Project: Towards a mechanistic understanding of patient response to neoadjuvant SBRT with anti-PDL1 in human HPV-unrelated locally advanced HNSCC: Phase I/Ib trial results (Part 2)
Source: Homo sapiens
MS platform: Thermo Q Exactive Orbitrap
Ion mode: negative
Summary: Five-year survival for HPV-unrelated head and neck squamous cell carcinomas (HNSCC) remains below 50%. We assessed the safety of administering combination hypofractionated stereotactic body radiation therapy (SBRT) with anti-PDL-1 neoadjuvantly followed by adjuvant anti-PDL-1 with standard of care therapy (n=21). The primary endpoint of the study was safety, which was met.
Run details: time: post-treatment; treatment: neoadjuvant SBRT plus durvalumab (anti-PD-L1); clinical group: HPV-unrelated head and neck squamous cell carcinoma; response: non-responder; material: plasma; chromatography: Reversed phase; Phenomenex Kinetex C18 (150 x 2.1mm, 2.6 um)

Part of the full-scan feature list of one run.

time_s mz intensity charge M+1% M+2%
3 161.912 3.9e3 - - -
4 149.054 4.3e3 - - -
5 206.980 3.9e3 - - -
5 190.975 6.5e3 - - -
5 218.006 4.6e3 - - -
5 130.965 4.5e3 - - -
6 203.947 8.3e3 - - -
7 232.975 2.0e4 - - -
7 207.931 1.4e4 - - -
7 117.019 7.5e3 - - -
7 133.014 4.7e3 - - -
7 197.807 2.0e5 - - -
7 195.810 1.7e5 - - -
7 199.804 9.3e4 - - -
7 146.937 9.1e4 - - -
7 190.928 7.3e4 - - -
7 160.953 5.0e4 - - -
7 255.822 3.5e4 - - -
7 257.819 3.5e4 - - -
7 218.959 3.3e4 - - -
7 240.910 2.6e4 - - -
7 174.968 2.6e4 - - -
7 221.946 1.9e4 - - -
7 235.962 1.8e4 - - -
7 102.947 1.8e4 - - -
7 201.801 1.7e4 - - -
7 160.841 1.4e4 - - -
7 131.035 1.3e4 - - -
7 162.838 1.3e4 - - -
7 259.816 1.2e4 - - -
7 193.951 1.2e4 - - -
7 103.919 1.2e4 - - -
7 118.942 1.2e4 - - -
7 179.935 1.1e4 - - -
7 189.931 1.1e4 - - -
7 116.963 1.0e4 - - -
7 179.841 1.0e4 - - -
7 272.899 9.8e3 - - -
7 153.867 9.6e3 - - -
7 177.844 9.5e3 - - -
7 249.978 9.4e3 - - -
7 207.967 8.8e3 - - -
7 254.926 7.7e3 - - -
7 180.899 6.1e3 - - -
7 136.908 5.5e3 - - -
7 87.924 5.1e3 - - -
7 150.915 5.0e3 - - -
8 212.915 7.6e3 - - -
8 139.039 5.2e3 - - -
8 121.014 5.4e3 - - -
9 222.884 4.7e3 - - -
9 152.034 4.1e3 - - -
9 196.905 4.1e3 - - -
11 111.044 5.7e3 - - -
11 105.029 5.3e3 - - -
11 123.007 5.2e3 - - -
11 202.949 6.3e3 - - -
11 144.029 6.0e3 - - -
11 206.871 5.0e3 - - -
11 147.055 3.9e3 - - -
12 173.117 6.2e3 - - -
12 146.996 5.4e3 - - -
12 176.970 4.8e3 - - -
12 115.002 4.7e3 - - -
12 180.972 4.6e3 - - -
13 131.035 1.4e4 - - -
13 148.949 1.0e4 - - -
13 88.039 6.7e3 - - -
13 83.012 4.9e3 - - -
13 231.123 4.8e3 - - -
13 150.001 4.6e3 - - -
13 173.994 1.3e4 - - -
13 121.941 8.1e3 - - -
13 165.931 6.4e3 - - -
13 125.023 5.8e3 - - -
13 116.042 5.5e3 - - -
13 289.937 5.5e3 - - -
13 111.038 4.8e3 - - -
13 217.952 4.6e3 - - -
13 180.859 4.6e3 - - -
13 76.011 4.4e3 - - -
14 294.940 5.5e3 - - -
14 144.110 5.2e3 - - -
15 189.966 6.3e3 - - -
15 282.936 4.5e3 - - -
16 187.009 4.5e4 - - -
16 129.018 6.0e3 - - -
16 187.987 5.1e3 - - -
16 148.964 4.1e3 - - -
16 201.025 1.8e4 - - -
16 205.072 7.1e3 - - -
16 159.014 6.3e3 - - -
16 172.939 3.9e3 - - -
17 290.935 6.7e3 - - -
17 121.014 4.8e3 - - -
17 303.952 4.7e3 - - -
17 190.887 4.3e3 - - -
18 131.035 1.4e4 - - -
18 92.928 1.3e4 - - -
18 180.041 6.4e3 - - -
18 83.995 5.3e3 - - -
18 238.954 4.0e3 - - -
19 145.014 5.9e3 - - -
19 143.035 5.3e3 - - -
19 134.071 5.2e3 - - -
19 100.014 5.1e3 - - -
19 93.019 5.0e3 - - -
19 102.001 4.4e3 - - -
19 158.977 2.0e5 1 11 -
19 172.993 1.1e5 - - -
19 130.982 5.8e4 - - -
19 178.948 3.1e4 - - -
19 304.914 2.7e4 - - -
19 218.982 2.0e4 - - -
19 208.960 1.8e4 - - -
19 176.959 1.7e4 - - -
19 318.929 1.7e4 - - -
19 208.939 1.4e4 - - -
19 190.975 1.2e4 - - -
19 288.936 1.1e4 - - -
19 226.965 7.7e3 - - -
19 260.941 7.4e3 - - -
19 111.044 6.2e3 - - -
19 332.945 6.2e3 - - -
19 302.952 6.1e3 - - -
19 222.976 5.6e3 - - -
19 120.923 5.4e3 - - -
19 139.907 4.7e3 - - -
19 153.913 4.4e3 - - -
20 151.014 5.0e3 - - -
20 156.920 4.8e3 - - -
20 148.014 5.6e3 - - -
20 188.010 5.2e3 - - -
20 337.900 4.8e3 - - -
20 144.044 4.7e3 - - -
20 158.035 4.5e3 - - -
21 144.998 2.4e4 - - -
21 131.983 7.5e3 - - -
21 248.924 7.0e3 - - -
21 120.953 5.1e3 - - -
21 79.016 5.7e3 - - -
21 106.016 4.9e3 - - -
21 172.885 4.3e3 - - -
22 218.006 7.4e3 - - -
22 162.954 4.7e3 - - -
23 99.007 1.5e4 - - -
24 235.973 2.3e4 - - -
24 107.925 9.4e3 - - -
24 197.903 7.5e3 - - -
24 203.936 4.9e3 - - -
24 164.926 8.7e4 - - -
24 163.951 3.8e4 - - -
24 177.967 2.8e4 - - -
24 166.923 2.7e4 - - -
24 118.925 2.6e4 - - -
24 178.942 2.5e4 - - -
24 276.919 1.5e4 - - -
24 147.920 1.3e4 - - -
24 236.971 1.3e4 - - -
24 180.939 9.4e3 - - -
24 241.217 8.5e3 - - -
24 191.946 8.0e3 - - -
24 206.980 7.6e3 - - -
24 94.924 6.5e3 - - -
24 177.844 6.5e3 - - -
24 114.055 6.3e3 - - -
24 232.921 5.7e3 - - -
24 152.034 5.0e3 - - -
24 150.001 4.8e3 - - -
24 151.951 4.8e3 - - -
24 260.916 4.8e3 - - -
25 154.897 5.5e3 - - -
25 123.008 5.2e3 - - -
25 231.123 5.1e3 - - -
25 282.936 4.6e3 - - -
25 162.019 4.3e3 - - -
25 217.952 5.5e3 - - -
25 293.943 4.8e3 - - -
25 199.920 4.1e3 - - -
26 148.918 2.3e4 - - -
26 136.893 9.1e3 - - -
26 115.002 5.8e3 - - -
26 210.925 5.0e3 - - -
26 140.070 4.9e3 - - -
26 149.936 6.5e4 - - -
26 193.926 4.5e4 - - -
26 192.928 3.8e4 - - -
26 242.943 3.5e4 - - -
26 207.941 3.0e4 - - -
26 91.930 2.7e4 - - -
26 221.957 2.3e4 - - -
26 92.928 1.6e4 - - -
26 222.955 9.8e3 - - -
26 79.016 6.2e3 - - -
26 108.027 6.1e3 - - -
26 96.027 5.8e3 - - -
26 88.039 5.7e3 - - -
26 190.888 5.4e3 - - -
26 172.940 5.3e3 - - -
27 146.922 5.3e4 - - -
